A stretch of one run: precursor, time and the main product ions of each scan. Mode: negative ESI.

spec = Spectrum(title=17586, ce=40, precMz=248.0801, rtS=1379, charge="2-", Mz=np.array([61.9881,64.4442,87.8885,120.5854,184.0016,184.5046,201.9013,205.2909,248.0802,406.0116]), intensity=np.array([30,5,6,5,100,20,7,5,86,5]))

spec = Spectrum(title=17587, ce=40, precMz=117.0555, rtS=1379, Mz=np.array([76.9109,99.9258]), intensity=np.array([2,100]))

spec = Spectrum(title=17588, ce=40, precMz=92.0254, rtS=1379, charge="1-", Mz=np.array([59.9672,60.9101,74.9906,75.9902]), intensity=np.array([6,5,23,100]))

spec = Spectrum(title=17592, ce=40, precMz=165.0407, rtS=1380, Mz=np.array([61.9881,74.9909,91.0218,93.0011,93.0342,121.0294,136.0527,147.8926,149.0095,165.0411]), intensity=np.array([2,9,5,3,2,14,2,4,100,19]))

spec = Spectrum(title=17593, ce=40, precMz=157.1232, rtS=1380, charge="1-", Mz=np.array([65.1236,80.6367,86.5557,93.2669,111.3376,132.1298]), intensity=np.array([84,85,92,97,86,100]))

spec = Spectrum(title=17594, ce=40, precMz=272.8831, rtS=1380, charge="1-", Mz=np.array([61.9882,80.9649,116.9285,158.9969,236.0506,236.8610,245.2847,254.8731,272.8831]), intensity=np.array([23,2,100,2,2,4,2,4,34]))

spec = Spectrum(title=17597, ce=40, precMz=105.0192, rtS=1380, Mz=np.array([51.7510,53.4256,58.7852,58.9199,59.0136,63.3103,72.3045,94.7691]), intensity=np.array([68,73,73,76,100,59,71,74]))

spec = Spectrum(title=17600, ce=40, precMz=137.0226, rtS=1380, Mz=np.array([65.0012,75.9438,117.0172,137.0229]), intensity=np.array([36,26,31,100]))

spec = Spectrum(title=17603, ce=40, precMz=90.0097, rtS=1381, Mz=np.array([50.9137,71.1042,76.9197,77.9984,79.0015,90.0097]), intensity=np.array([1,1,1,1,1,100]))

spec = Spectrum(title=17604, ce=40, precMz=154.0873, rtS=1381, Mz=np.array([61.9882,66.0097,82.0045,85.0043,127.0260,154.0873]), intensity=np.array([22,7,5,57,100,89]))

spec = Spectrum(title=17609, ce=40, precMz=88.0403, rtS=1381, Mz=np.array([83.5244,88.0402]), intensity=np.array([48,100]))

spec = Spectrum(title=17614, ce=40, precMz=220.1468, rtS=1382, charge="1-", Mz=np.array([55.0365,55.0443,55.0469,98.9225,148.0528,177.1284,178.9710,205.1233,205.1455,220.1475]), intensity=np.array([1,1,1,1,7,1,1,30,1,100]))

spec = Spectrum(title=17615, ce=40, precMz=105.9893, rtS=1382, Mz=np.array([58.1422,58.5975,59.9962,61.0189,78.9587,87.3801,94.6490]), intensity=np.array([21,21,100,23,66,22,25]))

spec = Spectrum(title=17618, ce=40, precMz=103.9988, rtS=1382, Mz=np.array([60.0088]), intensity=np.array([100]))

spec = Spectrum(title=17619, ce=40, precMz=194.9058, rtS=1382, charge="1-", Mz=np.array([107.0133,117.9286,125.0244,135.0090,153.0065,153.0194,160.8915,177.8951,178.9030,181.0016]), intensity=np.array([6,6,7,24,5,10,7,71,11,100]))

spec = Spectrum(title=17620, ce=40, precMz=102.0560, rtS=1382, Mz=np.array([61.9881,102.0563]), intensity=np.array([100,83]))

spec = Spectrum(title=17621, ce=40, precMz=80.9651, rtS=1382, Mz=np.array([58.9940,78.9591,80.9652]), intensity=np.array([3,11,100]))

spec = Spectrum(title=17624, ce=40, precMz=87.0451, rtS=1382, Mz=np.array([67.8752,80.7521,82.2567,87.0451]), intensity=np.array([3,3,3,100]))

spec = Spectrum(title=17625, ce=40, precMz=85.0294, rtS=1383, Mz=np.array([57.0342,85.0295]), intensity=np.array([10,100]))

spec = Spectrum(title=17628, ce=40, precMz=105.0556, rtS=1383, Mz=np.array([55.6087,56.1002,59.0136,80.1506,102.6012]), intensity=np.array([83,70,100,66,64]))

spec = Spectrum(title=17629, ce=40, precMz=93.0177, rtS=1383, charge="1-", Mz=np.array([65.0395,73.0114,74.9907,76.9875]), intensity=np.array([100,28,65,44]))

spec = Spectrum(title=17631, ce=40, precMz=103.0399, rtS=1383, Mz=np.array([52.8954,71.8813,73.9049,78.8886,78.9547,80.9619,88.9931]), intensity=np.array([78,73,100,87,95,71,78]))

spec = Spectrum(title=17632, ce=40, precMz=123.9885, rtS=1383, Mz=np.array([50.7443,62.9639,65.5349,65.5773,70.2616,85.4313,121.6829]), intensity=np.array([85,85,93,81,100,83,89]))

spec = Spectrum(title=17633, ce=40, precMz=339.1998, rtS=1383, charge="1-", Mz=np.array([52.0284,61.9882,84.9948,183.0118,339.1999]), intensity=np.array([5,7,5,38,100]))

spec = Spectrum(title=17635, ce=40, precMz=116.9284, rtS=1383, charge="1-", Mz=np.array([62.4366,62.8823,92.2655,97.4086,100.9258]), intensity=np.array([5,5,5,6,100]))

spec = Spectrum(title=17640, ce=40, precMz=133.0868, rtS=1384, Mz=np.array([60.9718,82.9991,83.9682,85.0875]), intensity=np.array([100,100,92,87]))

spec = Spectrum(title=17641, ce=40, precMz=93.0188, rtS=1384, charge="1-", Mz=np.array([65.0395,73.0115,74.9906,76.9878]), intensity=np.array([100,23,91,53]))

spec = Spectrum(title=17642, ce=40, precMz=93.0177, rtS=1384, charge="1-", Mz=np.array([65.0396,73.0117,74.9908,76.9875]), intensity=np.array([100,29,63,44]))

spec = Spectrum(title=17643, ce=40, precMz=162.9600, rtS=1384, Mz=np.array([56.9955,61.9880,89.0429,116.9208,119.0494,122.9676,133.0655,140.9789,145.8907,147.0820]), intensity=np.array([56,29,17,100,9,38,35,7,25,12]))

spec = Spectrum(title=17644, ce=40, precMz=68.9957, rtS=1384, Mz=np.array([68.9957]), intensity=np.array([100]))

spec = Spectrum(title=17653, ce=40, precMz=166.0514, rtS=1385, Mz=np.array([68.9958,79.9573,80.9652,136.0525,150.0102,166.0542]), intensity=np.array([1,58,4,1,1,100]))

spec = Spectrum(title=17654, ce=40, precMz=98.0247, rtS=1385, Mz=np.array([64.9686,66.6560,80.1999,85.2469,92.6020,98.0247]), intensity=np.array([7,7,8,7,8,100]))

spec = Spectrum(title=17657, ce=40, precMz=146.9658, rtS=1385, Mz=np.array([61.9882,91.1155,95.1420,117.0831,128.5253]), intensity=np.array([100,12,13,11,11]))

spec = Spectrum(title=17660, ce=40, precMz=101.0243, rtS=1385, Mz=np.array([54.6468,56.9956,74.9198,92.4637]), intensity=np.array([74,100,71,73]))

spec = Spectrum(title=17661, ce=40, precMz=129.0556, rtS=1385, Mz=np.array([79.2161,81.3283,84.2582,87.5297,120.8927]), intensity=np.array([100,98,81,88,80]))

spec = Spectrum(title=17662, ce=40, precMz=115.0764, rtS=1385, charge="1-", Mz=np.array([65.9834,99.9258]), intensity=np.array([7,100]))

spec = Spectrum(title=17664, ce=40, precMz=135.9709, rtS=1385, Mz=np.array([81.8323,98.4605,109.9415,135.9711]), intensity=np.array([20,18,35,100]))

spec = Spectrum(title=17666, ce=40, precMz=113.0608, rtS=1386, Mz=np.array([53.8826,68.9957,73.2409]), intensity=np.array([3,100,3]))

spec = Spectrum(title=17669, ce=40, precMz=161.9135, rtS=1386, Mz=np.array([61.9881,115.9207,144.8910,161.9136]), intensity=np.array([2,100,1,16]))

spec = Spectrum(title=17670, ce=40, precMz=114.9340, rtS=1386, Mz=np.array([66.6606,97.9307,114.9341]), intensity=np.array([8,33,100]))

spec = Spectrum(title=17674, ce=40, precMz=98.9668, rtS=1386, Mz=np.array([57.0343,58.5225,59.0625,66.3730,67.2508]), intensity=np.array([100,67,67,72,65]))

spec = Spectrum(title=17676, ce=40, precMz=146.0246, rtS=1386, Mz=np.array([60.4189,61.9881,67.3919,94.2949,146.0247]), intensity=np.array([17,32,14,16,100]))

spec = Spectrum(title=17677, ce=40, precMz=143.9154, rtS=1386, Mz=np.array([54.1413,59.2334,95.0482,99.9255,121.5695,124.5813]), intensity=np.array([80,79,83,100,85,95]))

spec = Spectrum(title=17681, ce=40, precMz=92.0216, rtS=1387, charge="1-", Mz=np.array([60.9666,74.9908,75.9902,75.9944,92.0211]), intensity=np.array([7,24,100,17,12]))

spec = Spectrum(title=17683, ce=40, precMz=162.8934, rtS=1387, Mz=np.array([56.9956,61.9880,89.0425,116.9208,122.9675,133.0661,135.0448,145.8906,147.0815,162.8935]), intensity=np.array([12,5,2,20,9,9,2,7,2,100]))

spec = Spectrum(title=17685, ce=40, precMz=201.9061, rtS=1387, Mz=np.array([53.3979,54.4812,61.9881,79.2415,95.8448,99.9257,111.6711,116.9286]), intensity=np.array([2,2,2,2,2,4,2,100]))

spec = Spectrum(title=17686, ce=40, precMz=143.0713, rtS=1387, Mz=np.array([65.4197,77.8684,129.6737]), intensity=np.array([91,100,90]))

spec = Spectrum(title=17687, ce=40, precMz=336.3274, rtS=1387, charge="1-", Mz=np.array([149.0019,318.8886,336.3271]), intensity=np.array([9,13,100]))

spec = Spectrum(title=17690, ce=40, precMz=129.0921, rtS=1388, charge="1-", Mz=np.array([61.7877,63.8690,64.3933,90.6983,90.8247,129.0920]), intensity=np.array([9,9,9,9,9,100]))

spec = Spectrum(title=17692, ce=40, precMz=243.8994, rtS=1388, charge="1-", Mz=np.array([50.0810,60.0581,61.9882,93.0345,138.0193,151.9138,163.9371,197.9066,231.1342,243.8999]), intensity=np.array([2,2,100,4,5,3,2,24,3,35]))

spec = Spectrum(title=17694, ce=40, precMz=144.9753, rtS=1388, Mz=np.array([59.7145,81.2218,110.2618]), intensity=np.array([88,100,92]))

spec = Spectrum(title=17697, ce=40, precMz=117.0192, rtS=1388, Mz=np.array([99.9257,109.9244]), intensity=np.array([100,2]))

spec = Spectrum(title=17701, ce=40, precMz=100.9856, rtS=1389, Mz=np.array([57.4867]), intensity=np.array([100]))

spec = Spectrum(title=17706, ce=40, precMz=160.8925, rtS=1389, Mz=np.array([58.9044,60.9929,72.9697,85.0295,116.9284,143.8894,160.8927]), intensity=np.array([2,12,3,2,8,7,100]))

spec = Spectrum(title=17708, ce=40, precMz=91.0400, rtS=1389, Mz=np.array([59.9671,74.9907,75.9622]), intensity=np.array([6,100,1]))

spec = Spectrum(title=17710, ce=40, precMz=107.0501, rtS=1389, Mz=np.array([98.0290,107.0501]), intensity=np.array([8,100]))

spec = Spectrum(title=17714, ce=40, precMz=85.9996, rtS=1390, Mz=np.array([55.2253,65.0471,68.6601,75.1323,79.8188,85.9995]), intensity=np.array([6,6,6,6,5,100]))

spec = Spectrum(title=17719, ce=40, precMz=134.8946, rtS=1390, Mz=np.array([56.9041,57.0765,75.8921,93.0347,99.9256,134.8947]), intensity=np.array([7,7,7,11,8,100]))

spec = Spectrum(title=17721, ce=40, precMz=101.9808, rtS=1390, Mz=np.array([61.9881,74.7402]), intensity=np.array([100,31]))

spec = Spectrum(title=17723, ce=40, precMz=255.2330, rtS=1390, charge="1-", Mz=np.array([82.5245,116.9287,194.7599,247.8017]), intensity=np.array([18,100,17,19]))

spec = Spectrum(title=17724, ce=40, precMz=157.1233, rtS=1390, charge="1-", Mz=np.array([89.2046,102.6273,110.1054,132.0995,149.7765]), intensity=np.array([86,100,83,81,89]))

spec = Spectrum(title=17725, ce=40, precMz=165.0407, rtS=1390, Mz=np.array([74.9907,90.8702,91.0221,93.0014,121.0294,136.0531,147.8926,149.0095,150.0323,165.0413]), intensity=np.array([9,2,4,3,18,2,3,100,2,17]))

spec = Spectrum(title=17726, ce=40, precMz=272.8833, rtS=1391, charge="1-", Mz=np.array([51.0544,61.9882,99.9256,105.0354,116.9285,175.1633,180.1315,236.8631,254.8731,272.8833]), intensity=np.array([2,23,3,2,100,2,2,4,2,38]))

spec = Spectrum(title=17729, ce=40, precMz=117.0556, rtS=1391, Mz=np.array([68.9270,99.9258]), intensity=np.array([2,100]))

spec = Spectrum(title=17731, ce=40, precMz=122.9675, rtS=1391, Mz=np.array([63.0432,78.9590,108.7897,110.2828,110.7224]), intensity=np.array([65,100,71,66,73]))

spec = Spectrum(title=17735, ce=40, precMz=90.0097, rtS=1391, Mz=np.array([87.0009,90.0098]), intensity=np.array([1,100]))

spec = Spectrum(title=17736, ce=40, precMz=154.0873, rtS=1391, Mz=np.array([61.9881,66.0098,85.0043,102.0307,107.9261,127.0261,152.1922,154.0873]), intensity=np.array([23,7,62,7,6,97,5,100]))

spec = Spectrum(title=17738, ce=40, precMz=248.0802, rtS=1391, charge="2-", Mz=np.array([55.7064,61.9883,82.8643,153.8843,176.9939,184.0018,184.5041,201.8990,248.0803,262.3183]), intensity=np.array([5,37,5,5,8,93,9,6,100,6]))

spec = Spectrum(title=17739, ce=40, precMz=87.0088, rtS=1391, Mz=np.array([58.7064,60.5527,65.0854,78.9590,80.6211]), intensity=np.array([100,74,94,89,77]))

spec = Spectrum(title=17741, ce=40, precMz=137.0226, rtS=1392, Mz=np.array([65.0015,137.0230]), intensity=np.array([40,100]))

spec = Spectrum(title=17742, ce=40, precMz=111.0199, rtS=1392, Mz=np.array([65.9202,65.9984,111.0196]), intensity=np.array([26,33,100]))

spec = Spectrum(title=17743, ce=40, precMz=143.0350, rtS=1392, Mz=np.array([57.1286,66.5622,67.7005,71.2930,91.8300,109.5174,128.8325]), intensity=np.array([100,90,100,84,85,91,95]))

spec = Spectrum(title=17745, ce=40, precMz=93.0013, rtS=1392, Mz=np.array([65.0397,73.0114,74.9906,76.9875,93.0016]), intensity=np.array([100,33,70,44,16]))

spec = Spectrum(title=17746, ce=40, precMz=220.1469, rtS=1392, Mz=np.array([55.0362,55.0388,55.0442,110.0288,121.1015,148.0528,173.8244,205.1234,205.1455,220.1470]), intensity=np.array([2,1,1,1,1,6,1,30,1,100]))

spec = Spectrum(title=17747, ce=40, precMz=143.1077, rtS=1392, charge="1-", Mz=np.array([84.1399,86.5990,99.9255,104.1148]), intensity=np.array([48,49,100,46]))

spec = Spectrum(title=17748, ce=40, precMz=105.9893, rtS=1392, Mz=np.array([52.7510,59.9963,74.5782,78.9589,84.8535]), intensity=np.array([16,100,23,76,17]))

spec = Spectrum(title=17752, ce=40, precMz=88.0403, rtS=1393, Mz=np.array([54.8223,64.7716,74.3244,88.0404]), intensity=np.array([49,50,56,100]))

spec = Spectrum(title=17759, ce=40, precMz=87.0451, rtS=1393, Mz=np.array([77.6704,87.0451]), intensity=np.array([3,100]))

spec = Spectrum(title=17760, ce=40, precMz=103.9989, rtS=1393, Mz=np.array([90.6205]), intensity=np.array([100]))

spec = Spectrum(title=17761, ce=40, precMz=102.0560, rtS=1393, Mz=np.array([61.9883,62.9859,73.0295,102.0567]), intensity=np.array([100,29,57,58]))

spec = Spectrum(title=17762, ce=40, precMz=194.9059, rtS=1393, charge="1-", Mz=np.array([107.0137,116.9288,117.9285,125.0243,135.0088,153.0199,160.8936,177.8953,178.9034,181.0017]), intensity=np.array([5,4,8,7,32,14,4,74,14,100]))

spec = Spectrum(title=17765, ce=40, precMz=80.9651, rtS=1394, Mz=np.array([78.9591,80.9651]), intensity=np.array([14,100]))

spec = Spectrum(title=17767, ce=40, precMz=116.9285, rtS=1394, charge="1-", Mz=np.array([61.4722,63.4421,78.4804,80.9017,84.9311,93.7515,100.9258]), intensity=np.array([5,6,5,5,5,5,100]))

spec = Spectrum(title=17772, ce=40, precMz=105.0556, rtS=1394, Mz=np.array([59.0135,65.3769]), intensity=np.array([100,76]))

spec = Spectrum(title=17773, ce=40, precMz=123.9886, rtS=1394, Mz=np.array([53.7617,61.2827,64.1719,66.1732,94.4392,95.2305,114.6136]), intensity=np.array([90,85,83,93,81,91,100]))

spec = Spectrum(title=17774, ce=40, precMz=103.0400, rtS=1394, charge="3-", Mz=np.array([53.5293,56.5721,62.4420,70.6980,111.5119,139.7261,228.3365]), intensity=np.array([85,93,76,90,79,86,100]))

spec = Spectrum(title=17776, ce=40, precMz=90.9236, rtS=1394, Mz=np.array([59.9671,74.9907,90.9237]), intensity=np.array([7,100,3]))

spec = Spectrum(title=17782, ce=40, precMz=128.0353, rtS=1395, Mz=np.array([51.0447,70.7036,82.1761,115.5930,128.0357]), intensity=np.array([55,69,57,69,100]))

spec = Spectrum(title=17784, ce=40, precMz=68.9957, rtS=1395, Mz=np.array([68.9957]), intensity=np.array([100]))

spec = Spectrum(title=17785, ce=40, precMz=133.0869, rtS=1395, Mz=np.array([72.7580,78.1325,88.8872,96.3816]), intensity=np.array([100,86,98,87]))

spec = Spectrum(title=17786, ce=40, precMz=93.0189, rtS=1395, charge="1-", Mz=np.array([65.0396,73.0114,74.9907,76.9876]), intensity=np.array([100,25,68,50]))

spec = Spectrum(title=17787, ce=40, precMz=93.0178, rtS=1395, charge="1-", Mz=np.array([65.0396,73.0114,74.9909,76.9875]), intensity=np.array([100,24,76,39]))

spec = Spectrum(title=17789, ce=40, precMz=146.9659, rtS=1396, Mz=np.array([59.5984,61.9883,94.0212,131.0028,140.4092]), intensity=np.array([9,100,9,11,9]))

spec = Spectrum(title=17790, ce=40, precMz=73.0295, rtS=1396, Mz=np.array([73.0295]), intensity=np.array([100]))

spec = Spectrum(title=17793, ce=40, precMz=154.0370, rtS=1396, Mz=np.array([56.9154,61.9882,66.0098,70.0072,85.0043,89.9548,102.0307,127.0262,154.0373]), intensity=np.array([4,22,7,5,56,4,7,100,20]))

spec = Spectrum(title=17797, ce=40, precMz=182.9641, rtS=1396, Mz=np.array([68.9957,90.9239,95.0143,109.0175,112.9612,112.9859,123.0088,128.9608,137.0122,153.0072]), intensity=np.array([51,62,34,49,44,55,80,28,32,100]))

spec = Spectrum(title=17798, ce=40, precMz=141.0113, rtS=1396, Mz=np.array([51.6876,81.7852,94.3055,99.9168,141.0116]), intensity=np.array([34,43,37,46,100]))

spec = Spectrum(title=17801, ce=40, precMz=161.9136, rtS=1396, Mz=np.array([61.9883,99.9258,115.9207,144.8916,161.9140]), intensity=np.array([3,1,100,2,15]))

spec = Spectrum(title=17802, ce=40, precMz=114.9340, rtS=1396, Mz=np.array([78.1089,84.0289,97.9313,114.9341]), intensity=np.array([8,7,39,100]))

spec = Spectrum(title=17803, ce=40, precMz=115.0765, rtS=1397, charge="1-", Mz=np.array([68.2962,68.8351,74.4229,79.3542,92.8589,94.3362,99.9259,108.3215,110.6566]), intensity=np.array([8,9,8,9,8,9,100,9,9]))

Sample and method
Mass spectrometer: Thermo Q Exactive HF-X Orbitrap
Run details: run type: pooled QC; method: negative ion data-dependent MS/MS; material: Blood (serum); chromatography: HILIC; SeQuant ZIC- pHILIC (150 x 2.1mm,5um)
Title: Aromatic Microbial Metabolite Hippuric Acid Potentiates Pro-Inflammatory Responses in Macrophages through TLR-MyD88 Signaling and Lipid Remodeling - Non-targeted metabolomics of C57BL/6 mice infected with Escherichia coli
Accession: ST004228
